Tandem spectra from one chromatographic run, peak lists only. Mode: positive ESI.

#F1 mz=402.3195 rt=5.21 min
peaks = [(109.101,464),(146.049,999),(153.089,605),(153.126,732),(186.012,690),(209.158,563),(243.090,802),(284.156,746),(294.902,732),(307.128,535),(349.263,464),(367.353,535),(371.269,464),(377.987,450),(384.153,732),(398.807,676),(400.213,845),(400.299,662)]

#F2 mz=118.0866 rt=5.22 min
peaks = [(90.573,221),(118.086,999)]

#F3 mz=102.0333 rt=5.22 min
peaks = [(79.016,404),(86.479,36),(88.023,939),(89.526,476),(90.525,464),(92.292,36),(97.027,820),(99.533,999)]

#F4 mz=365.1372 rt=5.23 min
peaks = [(161.104,628),(188.035,57),(206.193,466),(217.998,285),(220.931,714),(224.027,219),(237.053,323),(255.204,57),(280.888,257),(289.979,342),(299.181,495),(363.064,657),(365.141,999)]

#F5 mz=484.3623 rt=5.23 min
peaks = [(95.082,165),(99.075,188),(137.018,159),(143.998,154),(203.071,159),(204.123,142),(220.973,205),(245.234,171),(275.170,145),(279.152,142),(293.218,137),(322.137,140),(381.182,142),(402.249,159),(448.891,137),(449.295,176),(450.488,168),(484.364,999)]

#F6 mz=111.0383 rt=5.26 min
peaks = [(79.017,753),(87.003,999),(88.021,794)]

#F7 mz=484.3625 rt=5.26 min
peaks = [(85.034,288),(111.079,282),(147.118,270),(149.128,335),(157.045,329),(172.883,288),(193.159,288),(237.044,259),(264.862,259),(302.090,300),(321.888,282),(346.885,270),(363.879,306),(380.185,253),(395.152,294),(447.263,270),(451.265,276),(484.364,999)]

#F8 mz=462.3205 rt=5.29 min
peaks = [(91.057,759),(119.081,573),(140.063,732),(145.109,612),(148.992,999),(149.106,892),(187.144,586),(198.931,852),(236.163,559),(249.146,653),(267.050,866),(319.225,599),(403.241,905),(404.257,573),(411.947,852),(421.993,626),(435.174,706),(443.336,706)]

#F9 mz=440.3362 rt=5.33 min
peaks = [(91.053,114),(132.091,124),(135.085,116),(137.133,113),(144.104,176),(146.064,129),(149.022,116),(153.126,109),(163.117,116),(252.253,113),(261.225,165),(358.112,140),(385.686,138),(402.867,120),(407.284,114),(437.147,113),(438.312,200),(440.335,999)]

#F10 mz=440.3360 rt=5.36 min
peaks = [(119.081,314),(141.095,303),(154.095,594),(159.115,303),(177.128,314),(181.118,360),(283.175,360),(294.080,320),(310.236,856),(311.229,348),(370.254,400),(377.178,285),(379.240,314),(403.282,297),(412.206,274),(423.330,308),(438.199,839),(440.336,999)]

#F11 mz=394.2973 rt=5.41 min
peaks = [(139.111,641),(147.084,412),(157.050,522),(165.123,504),(175.112,651),(195.139,477),(197.021,431),(262.921,504),(310.232,467),(323.269,449),(333.207,614),(335.212,440),(337.005,477),(355.787,458),(358.206,541),(377.241,412),(392.271,779),(394.292,999)]

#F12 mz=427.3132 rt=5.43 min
peaks = [(99.075,474),(140.069,999),(141.071,444),(177.162,474),(192.121,370),(217.075,459),(227.075,326),(261.138,333),(265.208,385),(309.173,466),(343.801,311),(360.184,318),(392.229,370),(395.286,192),(398.688,451),(411.269,340),(425.287,289),(425.328,333)]

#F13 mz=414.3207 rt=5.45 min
peaks = [(135.085,301),(145.054,352),(149.136,265),(175.049,311),(192.833,204),(193.189,285),(201.144,189),(211.203,336),(212.165,275),(217.195,184),(223.210,219),(235.205,245),(253.115,270),(339.183,235),(375.124,240),(395.314,224),(412.300,652),(414.321,999)]

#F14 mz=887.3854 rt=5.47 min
peaks = [(155.073,110),(310.243,142),(344.867,118),(433.194,120),(434.209,92),(497.160,104),(527.255,92),(689.292,112),(692.275,112),(728.524,98),(735.365,104),(745.453,110),(809.052,110),(822.399,94),(827.292,92),(866.388,170),(884.032,114),(887.384,999)]

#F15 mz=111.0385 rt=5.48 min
peaks = [(79.016,357),(88.021,678),(90.007,999),(92.938,856),(101.058,238),(106.031,797)]

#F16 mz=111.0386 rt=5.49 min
peaks = [(87.003,520),(88.020,290),(96.006,439),(97.008,304),(97.027,999),(105.139,149),(106.963,263)]

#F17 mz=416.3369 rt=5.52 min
peaks = [(100.127,586),(112.084,421),(112.118,330),(125.094,338),(132.988,421),(135.115,398),(139.149,428),(189.157,368),(193.186,330),(211.202,413),(227.141,330),(296.947,353),(298.150,360),(331.216,503),(400.289,406),(414.173,376),(414.319,999),(416.341,563)]

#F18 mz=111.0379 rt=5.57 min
peaks = [(74.973,816),(79.015,169),(87.005,999),(88.023,929),(91.026,886),(97.026,859),(99.010,422)]

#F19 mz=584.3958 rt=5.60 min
peaks = [(150.021,192),(246.143,119),(247.139,116),(277.212,127),(284.190,999),(285.194,361),(286.195,177),(290.148,177),(301.211,211),(302.207,127),(318.189,142),(438.111,124),(439.098,177),(527.328,121),(538.364,200),(547.265,134),(547.321,134),(581.279,142)]

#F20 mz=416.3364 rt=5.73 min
peaks = [(107.084,430),(175.010,350),(183.990,343),(219.062,262),(257.170,277),(257.757,416),(278.889,255),(281.885,284),(283.188,350),(289.140,350),(339.209,328),(341.277,503),(346.878,284),(351.134,387),(368.245,277),(393.162,357),(401.248,270),(416.336,999)]

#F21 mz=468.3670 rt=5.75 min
peaks = [(98.982,217),(107.090,200),(115.076,247),(127.111,247),(164.156,208),(174.122,234),(175.144,234),(219.209,251),(257.230,213),(263.127,247),(307.267,349),(347.911,208),(351.201,230),(353.170,225),(424.266,242),(426.320,268),(452.359,230),(468.366,999)]

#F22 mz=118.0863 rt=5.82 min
peaks = [(99.081,97),(118.086,999)]

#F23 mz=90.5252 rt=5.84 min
peaks = [(79.730,293),(83.292,48),(88.024,999)]

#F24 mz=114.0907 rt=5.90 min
peaks = [(102.505,301),(114.091,999)]

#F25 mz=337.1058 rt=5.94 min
peaks = [(119.085,889),(128.966,547),(163.063,260),(173.129,602),(195.231,82),(245.968,82),(271.159,219),(273.225,916),(280.892,999),(296.146,793),(297.104,875),(304.128,438),(334.171,205),(335.142,725)]

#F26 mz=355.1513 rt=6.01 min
peaks = [(95.085,254),(137.137,234),(142.952,92),(203.170,115),(208.972,200),(213.142,238),(227.126,192),(291.152,188),(311.035,211),(311.126,135),(313.209,184),(320.231,142),(324.829,46),(326.303,77),(336.279,111),(339.249,184),(341.240,115),(355.151,999)]

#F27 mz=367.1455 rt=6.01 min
peaks = [(89.077,335),(213.113,447),(241.148,342),(242.158,349),(259.159,398),(261.199,398),(282.276,335),(287.191,999),(288.201,391),(306.202,370),(321.132,377),(342.236,363),(347.215,391),(349.136,524),(349.244,370),(360.097,356),(365.137,503),(367.150,622)]

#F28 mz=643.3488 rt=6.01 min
peaks = [(147.120,175),(155.110,204),(161.099,147),(217.148,167),(249.271,215),(253.213,999),(254.221,241),(291.195,173),(295.229,139),(330.088,159),(332.194,161),(333.177,187),(347.330,173),(385.162,159),(389.108,159),(506.230,170),(549.351,190),(584.115,175)]

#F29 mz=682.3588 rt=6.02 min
peaks = [(187.133,155),(237.111,184),(253.213,289),(255.226,137),(355.154,999),(356.151,189),(368.322,159),(369.199,140),(373.165,155),(381.197,162),(385.159,135),(407.139,132),(505.426,150),(546.252,172),(578.125,130),(600.355,145),(623.372,135),(641.322,162)]

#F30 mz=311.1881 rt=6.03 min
peaks = [(85.098,999),(88.041,398),(109.099,83),(127.146,338),(143.002,406),(157.077,481),(181.126,518),(190.167,323),(193.133,323),(195.130,406),(195.211,90),(200.105,413),(203.145,360),(237.102,248),(260.201,285),(286.998,346),(291.206,308),(295.223,113)]

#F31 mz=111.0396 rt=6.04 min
peaks = [(79.020,999),(87.007,874),(88.024,988),(89.028,647),(91.024,749),(99.011,806),(99.028,170),(100.033,783),(102.031,659),(102.921,261),(111.039,749)]

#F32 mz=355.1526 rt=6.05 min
peaks = [(107.964,221),(132.166,75),(140.171,95),(142.939,170),(149.169,67),(163.109,194),(163.152,233),(191.114,292),(198.068,201),(204.931,146),(253.213,166),(271.198,186),(296.313,241),(312.207,190),(316.305,103),(338.012,158),(340.150,229),(355.149,999)]

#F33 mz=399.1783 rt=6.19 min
peaks = [(85.027,332),(132.132,123),(142.938,178),(144.100,639),(239.240,141),(256.230,132),(267.177,154),(273.261,135),(277.245,141),(296.306,132),(319.282,141),(339.247,243),(341.273,249),(342.281,163),(360.255,163),(379.155,197),(383.280,169),(399.181,999)]

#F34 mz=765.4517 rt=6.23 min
peaks = [(133.082,616),(146.090,263),(274.179,368),(282.968,283),(287.183,338),(289.188,293),(297.236,999),(321.153,308),(377.198,800),(411.168,253),(411.198,348),(429.178,259),(430.168,318),(433.165,338),(535.305,253),(668.407,432),(704.991,259),(723.024,259)]

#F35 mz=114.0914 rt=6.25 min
peaks = [(89.824,228),(114.089,999)]

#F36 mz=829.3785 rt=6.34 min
peaks = [(175.191,40),(239.090,39),(265.179,41),(310.327,38),(365.139,56),(367.288,38),(368.296,43),(372.664,40),(385.287,194),(386.295,56),(387.298,61),(465.243,81),(487.230,999),(487.326,43),(488.233,270),(489.233,127),(490.231,41),(825.981,42)]

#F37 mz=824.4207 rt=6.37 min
peaks = [(243.875,132),(263.899,114),(337.910,139),(363.326,136),(385.295,999),(386.296,353),(388.310,112),(400.337,125),(419.268,212),(420.268,172),(465.249,313),(465.308,114),(466.247,130),(479.314,136),(483.196,125),(487.225,221),(531.252,130),(822.007,259)]

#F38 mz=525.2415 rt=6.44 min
peaks = [(133.081,412),(155.113,344),(177.109,526),(213.119,371),(245.137,412),(261.175,479),(306.275,378),(331.220,621),(339.290,378),(341.301,540),(357.202,351),(419.275,405),(429.339,439),(443.374,486),(445.287,601),(446.281,385),(523.158,513),(525.242,999)]

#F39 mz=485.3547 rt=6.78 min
peaks = [(83.084,618),(89.059,926),(97.106,608),(99.043,536),(117.087,472),(124.083,527),(133.087,872),(147.120,509),(221.135,990),(232.124,563),(243.149,527),(291.742,772),(331.220,863),(336.264,654),(384.732,999),(392.746,563),(436.764,545),(449.274,472)]

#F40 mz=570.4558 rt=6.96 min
peaks = [(128.080,210),(133.086,555),(134.091,199),(146.100,152),(183.200,174),(239.154,158),(252.167,155),(285.290,158),(332.233,161),(368.054,169),(381.174,163),(385.268,152),(481.296,155),(507.308,185),(553.433,594),(554.338,169),(568.439,158),(570.455,999)]

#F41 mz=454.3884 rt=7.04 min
peaks = [(85.029,417),(90.067,560),(97.100,388),(139.158,381),(142.024,381),(195.119,402),(222.136,525),(222.996,474),(231.924,374),(296.187,352),(315.267,345),(318.185,410),(327.313,467),(339.226,388),(384.289,481),(385.186,338),(408.269,496),(454.391,999)]

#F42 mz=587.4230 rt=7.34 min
peaks = [(89.060,289),(133.084,326),(148.035,242),(155.101,242),(177.113,387),(232.123,279),(267.180,215),(291.189,239),(458.345,296),(480.799,363),(480.834,219),(481.307,313),(483.265,235),(550.763,246),(579.409,478),(579.909,350),(585.446,286),(587.425,999)]

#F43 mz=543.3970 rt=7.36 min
peaks = [(80.059,202),(90.065,205),(102.067,214),(133.087,999),(177.113,261),(221.138,240),(254.144,237),(274.183,205),(275.715,229),(286.210,220),(290.186,202),(328.721,231),(428.268,211),(436.774,313),(534.883,524),(537.377,211),(537.867,220),(540.409,272)]

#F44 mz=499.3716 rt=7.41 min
peaks = [(89.060,897),(133.086,598),(154.087,487),(165.092,435),(177.107,538),(199.122,538),(249.158,572),(330.147,418),(362.227,478),(387.327,572),(395.230,504),(397.165,478),(479.357,452),(490.855,999),(491.857,589),(493.364,461),(497.359,692),(499.373,427)]

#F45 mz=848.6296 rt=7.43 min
peaks = [(133.086,202),(159.099,96),(177.111,161),(220.899,92),(241.252,85),(311.290,103),(348.757,85),(464.305,86),(479.248,79),(552.593,91),(554.759,79),(808.002,105),(812.770,86),(831.605,175),(832.641,98),(844.805,85),(846.555,82),(848.627,999)]

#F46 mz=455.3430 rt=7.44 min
peaks = [(99.113,526),(111.120,518),(177.112,580),(179.072,616),(188.108,562),(208.139,544),(217.107,500),(305.744,678),(328.195,526),(340.209,776),(340.716,678),(348.718,535),(349.221,687),(351.204,856),(395.335,616),(435.362,660),(446.824,999),(447.346,571)]

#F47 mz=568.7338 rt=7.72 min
peaks = [(89.058,865),(89.074,739),(127.153,462),(133.087,579),(140.067,453),(164.100,529),(193.120,546),(221.135,453),(270.841,512),(295.694,520),(321.160,571),(364.284,462),(436.789,495),(524.820,739),(548.373,529),(562.721,655),(563.054,999),(568.733,453)]

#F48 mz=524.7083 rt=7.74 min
peaks = [(89.058,355),(133.085,999),(135.101,422),(142.093,269),(155.096,308),(177.111,656),(265.166,407),(278.216,340),(289.161,328),(295.690,332),(334.277,269),(336.862,312),(411.898,300),(438.282,308),(443.947,276),(471.322,296),(507.411,304),(520.705,276)]

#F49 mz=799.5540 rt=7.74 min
peaks = [(117.091,259),(125.132,298),(161.122,288),(168.110,312),(188.095,307),(189.124,303),(205.136,279),(314.857,307),(351.801,274),(551.319,279),(621.408,298),(666.083,264),(762.494,269),(791.046,346),(791.563,317),(796.520,375),(797.575,283),(799.557,999)]

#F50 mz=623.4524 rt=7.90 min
peaks = [(133.085,768),(146.093,201),(161.119,178),(168.110,209),(177.109,207),(199.096,201),(199.123,193),(327.200,204),(342.254,188),(367.277,196),(407.797,185),(414.739,188),(459.320,257),(518.382,172),(614.936,302),(615.439,297),(621.428,196),(623.449,999)]

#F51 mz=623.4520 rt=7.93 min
peaks = [(89.058,613),(90.063,716),(133.084,999),(134.088,471),(140.067,462),(184.889,556),(237.123,594),(250.186,537),(284.280,547),(301.213,519),(320.171,452),(480.359,528),(506.315,603),(562.359,547),(615.461,565),(615.934,537),(621.551,622),(623.450,481)]

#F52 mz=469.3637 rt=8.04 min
peaks = [(107.090,417),(117.093,772),(123.117,355),(133.081,411),(196.967,374),(218.980,355),(224.920,349),(244.154,454),(265.167,386),(313.313,386),(337.285,337),(348.726,362),(375.347,502),(403.797,515),(407.332,349),(455.315,447),(460.846,999),(463.312,386)]

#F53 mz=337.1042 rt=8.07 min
peaks = [(102.059,290),(111.120,439),(136.082,196),(140.067,270),(189.827,257),(196.137,472),(200.096,236),(235.052,243),(253.150,135),(275.263,81),(293.732,223),(297.718,196),(318.313,142),(335.215,297),(335.350,169),(337.106,999)]

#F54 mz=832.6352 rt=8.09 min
peaks = [(89.057,362),(111.114,205),(115.110,242),(117.087,222),(131.072,290),(133.089,189),(139.144,230),(141.168,222),(155.180,214),(173.155,254),(177.113,431),(277.142,266),(291.226,238),(347.289,294),(441.367,218),(493.351,242),(601.534,205),(832.637,999)]

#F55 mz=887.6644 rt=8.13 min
peaks = [(115.112,474),(115.136,220),(117.090,469),(173.153,999),(174.155,204),(175.136,184),(184.079,176),(191.163,343),(226.946,156),(231.193,424),(289.243,251),(309.263,181),(349.263,165),(407.308,184),(539.767,179),(759.746,167),(879.670,195),(887.667,179)]

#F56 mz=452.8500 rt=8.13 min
peaks = [(76.077,520),(81.029,351),(101.102,479),(115.110,648),(117.091,999),(133.082,351),(166.100,412),(173.154,864),(175.131,783),(195.131,425),(224.167,432),(231.199,770),(233.183,452),(307.901,351),(314.759,391),(349.203,385),(425.299,412),(431.182,385)]

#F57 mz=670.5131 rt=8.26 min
peaks = [(162.026,587),(175.125,403),(205.106,561),(211.245,403),(216.925,526),(221.135,447),(326.893,368),(332.911,430),(373.824,394),(386.740,315),(393.344,333),(399.776,315),(406.883,438),(526.666,377),(636.443,447),(650.517,307),(658.969,508),(670.508,999)]

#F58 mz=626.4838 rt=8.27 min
peaks = [(113.129,260),(133.083,409),(177.109,218),(184.891,232),(199.043,302),(221.132,205),(228.957,209),(231.095,302),(234.178,228),(283.168,274),(288.829,293),(309.123,237),(337.212,218),(396.793,237),(513.132,288),(547.949,214),(605.989,270),(626.479,999)]

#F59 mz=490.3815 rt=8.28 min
peaks = [(115.111,646),(117.091,999),(125.092,348),(173.151,818),(174.156,280),(176.137,262),(185.135,339),(186.158,271),(193.139,298),(231.200,416),(233.179,393),(249.246,380),(298.744,633),(300.230,389),(301.216,353),(481.871,312),(488.277,298),(490.375,276)]

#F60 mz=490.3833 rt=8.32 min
peaks = [(81.030,150),(99.084,227),(101.099,190),(115.111,762),(117.092,715),(164.156,144),(173.152,999),(174.155,169),(175.131,243),(214.151,358),(231.195,204),(241.221,157),(243.170,262),(269.713,150),(365.352,155),(371.238,187),(481.872,227),(484.340,202)]

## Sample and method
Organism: Homo sapiens
Instrument: maXis
Clinical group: healthy
Time: week 8
Treatment: personal products resumed
Method: C18 positive ESI, maXis Q-TOF
Material: skin swab, Armpit
Title: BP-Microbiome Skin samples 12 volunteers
